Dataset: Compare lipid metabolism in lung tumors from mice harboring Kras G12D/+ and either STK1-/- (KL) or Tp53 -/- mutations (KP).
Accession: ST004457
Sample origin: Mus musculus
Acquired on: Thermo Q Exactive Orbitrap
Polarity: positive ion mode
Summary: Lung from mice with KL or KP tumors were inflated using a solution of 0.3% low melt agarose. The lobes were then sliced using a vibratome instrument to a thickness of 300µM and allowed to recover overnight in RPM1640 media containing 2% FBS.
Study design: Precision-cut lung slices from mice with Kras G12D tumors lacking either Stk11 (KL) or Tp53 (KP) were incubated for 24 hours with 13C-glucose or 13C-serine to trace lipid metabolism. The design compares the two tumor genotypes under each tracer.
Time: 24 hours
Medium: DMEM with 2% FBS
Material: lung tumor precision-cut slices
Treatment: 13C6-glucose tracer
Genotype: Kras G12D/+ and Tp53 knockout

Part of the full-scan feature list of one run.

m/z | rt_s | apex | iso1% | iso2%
297.240 | 356 | 2.2e6 | 14 | -
399.178 | 356 | 1.5e6 | - | -
704.515 | 356 | 1.3e6 | 39 | 9
279.195 | 356 | 1.1e6 | 17 | -
355.214 | 356 | 7.0e6 | 16 | 4
292.284 | 356 | 4.5e6 | 17 | -
556.441 | 356 | 3.9e6 | 27 | 6
377.196 | 356 | 3.3e6 | 16 | 4
372.241 | 356 | 2.0e6 | 18 | -
636.398 | 356 | 1.4e6 | 32 | -
341.305 | 356 | 8.6e5 | - | -
305.247 | 356 | 6.8e5 | 21 | -
512.415 | 357 | 6.2e6 | 27 | 4
338.290 | 357 | 6.4e5 | 16 | -
548.346 | 357 | 3.4e6 | 22 | 4
592.372 | 357 | 2.0e6 | 28 | 4
473.344 | 357 | 1.3e6 | 22 | -
321.263 | 357 | 1.1e6 | 22 | -
480.271 | 357 | 9.6e5 | 23 | -
421.223 | 358 | 6.0e6 | 18 | 4
407.336 | 358 | 1.3e6 | 20 | -
341.266 | 358 | 1.1e6 | 20 | -
363.310 | 358 | 6.0e6 | 21 | 3
465.249 | 358 | 3.3e6 | 22 | 4
429.318 | 358 | 2.3e6 | 24 | -
660.489 | 358 | 2.3e6 | 35 | 7
399.241 | 358 | 1.5e6 | 18 | -
443.205 | 358 | 1.4e6 | 18 | -
385.292 | 358 | 1.3e6 | 21 | -
440.358 | 358 | 9.2e5 | 26 | -
542.308 | 359 | 3.7e6 | 24 | 4
524.297 | 359 | 8.2e5 | 27 | -
443.267 | 359 | 7.8e5 | 25 | -
509.335 | 360 | 2.1e6 | 28 | 4
616.463 | 360 | 3.7e6 | 30 | 6
299.258 | 360 | 1.1e6 | - | -
343.154 | 360 | 9.6e5 | 21 | -
437.373 | 361 | 2.3e6 | 29 | 4
277.237 | 361 | 1.5e6 | 16 | -
274.274 | 362 | 2.5e6 | 16 | -
269.247 | 362 | 1.3e6 | 18 | -
572.437 | 363 | 4.3e6 | 29 | 6
288.253 | 363 | 1.9e6 | 17 | -
414.321 | 363 | 1.0e6 | 23 | -
335.165 | 363 | 9.5e5 | 19 | -
357.147 | 363 | 8.8e5 | 18 | -
396.332 | 363 | 7.2e5 | 19 | -
490.293 | 363 | 7.3e5 | 26 | -
466.293 | 363 | 6.8e5 | 22 | -
638.403 | 364 | 4.0e6 | 33 | 6
343.227 | 366 | 9.1e5 | - | -
528.411 | 366 | 4.0e6 | 29 | 5
396.311 | 367 | 7.9e5 | 21 | -
546.308 | 369 | 2.5e6 | 22 | 5
564.319 | 369 | 9.7e5 | 23 | -
586.301 | 369 | 7.8e5 | 24 | -
484.384 | 370 | 3.7e6 | 26 | 6
596.356 | 370 | 1.1e6 | 28 | -
291.253 | 370 | 7.4e5 | 19 | -
489.298 | 371 | 2.7e6 | 23 | -
355.224 | 372 | 1.6e6 | 19 | -
610.371 | 372 | 1.0e6 | 30 | -
670.365 | 372 | 9.0e5 | 25 | -
289.154 | 373 | 1.8e6 | 13 | -
421.232 | 373 | 1.2e6 | 18 | -
533.336 | 373 | 1.0e6 | 25 | -
440.358 | 373 | 3.5e6 | 21 | 4
677.363 | 373 | 1.4e6 | 32 | 7
672.407 | 373 | 6.6e5 | 37 | -
655.381 | 374 | 2.8e6 | 31 | 6
483.368 | 374 | 1.7e6 | 30 | -
652.381 | 374 | 9.2e5 | 33 | -
361.222 | 374 | 5.0e6 | 20 | 2
383.203 | 374 | 1.3e6 | 18 | -
259.154 | 374 | 1.2e6 | 12 | -
337.273 | 374 | 1.0e6 | 19 | -
335.125 | 374 | 9.2e5 | 20 | -
313.143 | 375 | 2.3e6 | 20 | -
579.292 | 376 | 1.4e6 | 30 | 8
666.397 | 376 | 1.2e6 | 34 | -
624.386 | 376 | 8.3e5 | 33 | -
597.303 | 376 | 7.5e5 | 35 | -
603.292 | 376 | 3.3e6 | 28 | 6
458.292 | 376 | 1.9e6 | 23 | -
621.303 | 376 | 1.9e6 | 29 | 8
476.303 | 376 | 1.8e6 | 21 | -
643.285 | 376 | 1.1e6 | 35 | -
361.273 | 376 | 1.1e6 | 25 | -
304.289 | 376 | 9.9e5 | 21 | -
498.284 | 376 | 9.5e5 | 24 | -
606.302 | 376 | 8.8e5 | 30 | -
440.282 | 376 | 7.4e5 | 27 | -
664.418 | 376 | 6.8e5 | 36 | -
627.292 | 377 | 8.9e5 | 33 | -
298.346 | 377 | 6.4e6 | 19 | 2
396.332 | 377 | 2.6e6 | 22 | -
492.308 | 377 | 1.5e6 | 25 | -
379.305 | 377 | 6.2e5 | 18 | -
440.337 | 378 | 1.3e6 | 23 | -
330.263 | 378 | 7.3e5 | 17 | -
279.159 | 378 | 6.6e6 | 17 | -
471.318 | 378 | 3.2e6 | 24 | 6
301.141 | 378 | 3.2e6 | 15 | -
335.289 | 378 | 1.7e6 | 15 | -
568.324 | 378 | 1.5e6 | 28 | -
522.282 | 378 | 1.1e6 | 27 | -
300.289 | 378 | 7.4e5 | 18 | -
281.247 | 378 | 7.0e5 | 21 | -
273.185 | 379 | 3.5e6 | 19 | -
546.282 | 379 | 2.0e6 | 27 | 6
570.282 | 379 | 1.4e6 | 36 | 7
490.290 | 379 | 1.0e6 | 23 | -
357.271 | 379 | 6.4e5 | 16 | -
339.289 | 379 | 1.3e6 | 22 | -
674.504 | 380 | 9.2e5 | 31 | -
385.305 | 380 | 7.3e5 | 25 | -
618.337 | 380 | 1.7e6 | 29 | 6
660.384 | 380 | 9.9e5 | 39 | -
638.402 | 381 | 7.3e6 | 32 | 7
352.305 | 381 | 1.2e6 | 19 | -
722.459 | 381 | 8.5e5 | 38 | -
349.180 | 381 | 6.8e5 | - | -
335.279 | 382 | 1.7e6 | 18 | -
630.478 | 382 | 1.5e6 | 35 | 7
509.287 | 382 | 1.1e6 | 30 | -
491.276 | 382 | 9.9e5 | 25 | -
741.645 | 383 | 1.2e6 | 41 | 15
539.276 | 383 | 9.9e5 | 32 | -
557.287 | 383 | 8.5e5 | 30 | -
632.353 | 383 | 3.8e6 | 30 | 6
430.375 | 383 | 1.5e6 | 22 | -
715.366 | 384 | 1.6e6 | 37 | 11
530.287 | 384 | 1.5e6 | 27 | 6
512.277 | 384 | 9.1e5 | 33 | -
552.269 | 384 | 7.1e5 | 32 | -
636.386 | 385 | 2.2e6 | 33 | -
455.336 | 385 | 8.3e5 | 30 | -
586.452 | 386 | 2.7e6 | 31 | 7
308.279 | 386 | 7.0e5 | - | -
291.253 | 387 | 2.3e6 | 17 | -
420.310 | 387 | 1.1e6 | 25 | -
671.339 | 387 | 6.4e5 | 39 | -
624.386 | 387 | 4.3e6 | 31 | 6
299.305 | 388 | 9.8e5 | - | -
355.284 | 388 | 6.7e5 | 24 | -
493.300 | 389 | 1.7e6 | 20 | 6
652.418 | 389 | 8.8e5 | 37 | -
573.303 | 390 | 5.6e6 | 26 | 5
542.426 | 390 | 3.6e6 | 30 | 5
512.334 | 390 | 8.0e5 | 23 | -
595.285 | 390 | 2.7e6 | 26 | 6
558.302 | 390 | 1.4e6 | 24 | -
576.313 | 390 | 7.1e5 | 22 | -
276.289 | 391 | 2.0e6 | 17 | -
672.384 | 391 | 6.7e5 | 35 | -
281.245 | 391 | 6.6e5 | 17 | -
660.384 | 392 | 4.7e6 | 32 | 7
650.402 | 392 | 4.1e6 | 33 | 4
356.246 | 392 | 1.1e6 | 19 | 7
398.326 | 393 | 6.0e6 | 24 | 3
498.282 | 393 | 2.1e6 | 24 | 4
426.261 | 393 | 9.6e5 | 17 | -
498.399 | 394 | 3.6e6 | 27 | 4
516.306 | 394 | 1.9e6 | - | -
298.274 | 394 | 1.0e6 | 20 | -
280.263 | 394 | 8.5e5 | 21 | -
594.376 | 394 | 7.5e5 | 28 | -
542.324 | 396 | 2.4e6 | 29 | 6
452.277 | 397 | 9.4e5 | - | -
584.473 | 397 | 6.6e5 | 28 | -
467.276 | 398 | 4.9e6 | 26 | 3
485.287 | 398 | 4.3e6 | 25 | 5
258.243 | 398 | 4.0e6 | 17 | -
303.289 | 398 | 3.7e6 | 18 | -
313.273 | 398 | 3.4e6 | 22 | 3
507.269 | 398 | 2.3e6 | 22 | 5
383.246 | 398 | 2.2e6 | 19 | 6
320.316 | 398 | 2.1e6 | 19 | -
449.266 | 398 | 2.1e6 | 22 | -
473.296 | 398 | 1.3e6 | 14 | -
400.272 | 398 | 9.6e5 | 19 | -
405.228 | 398 | 9.3e5 | 18 | -
316.283 | 398 | 7.8e5 | 16 | -
454.373 | 398 | 3.3e6 | 23 | 5
540.446 | 398 | 1.4e6 | 36 | 7
491.307 | 398 | 1.1e6 | - | -
518.324 | 398 | 9.4e5 | 26 | 13
433.331 | 399 | 2.0e6 | 24 | -
303.231 | 399 | 9.4e5 | 20 | -
496.420 | 399 | 2.9e6 | 27 | 5
674.399 | 399 | 1.6e6 | 34 | -
473.323 | 399 | 1.2e6 | 32 | -
576.377 | 399 | 1.1e6 | 30 | -
451.341 | 399 | 7.0e5 | 27 | -
488.325 | 400 | 4.9e6 | 23 | 4
364.342 | 400 | 4.3e6 | 20 | 2
347.315 | 400 | 3.8e6 | 20 | -
444.298 | 400 | 3.6e6 | 21 | 5
452.394 | 400 | 3.5e6 | 23 | 4
408.368 | 400 | 3.5e6 | 21 | 3
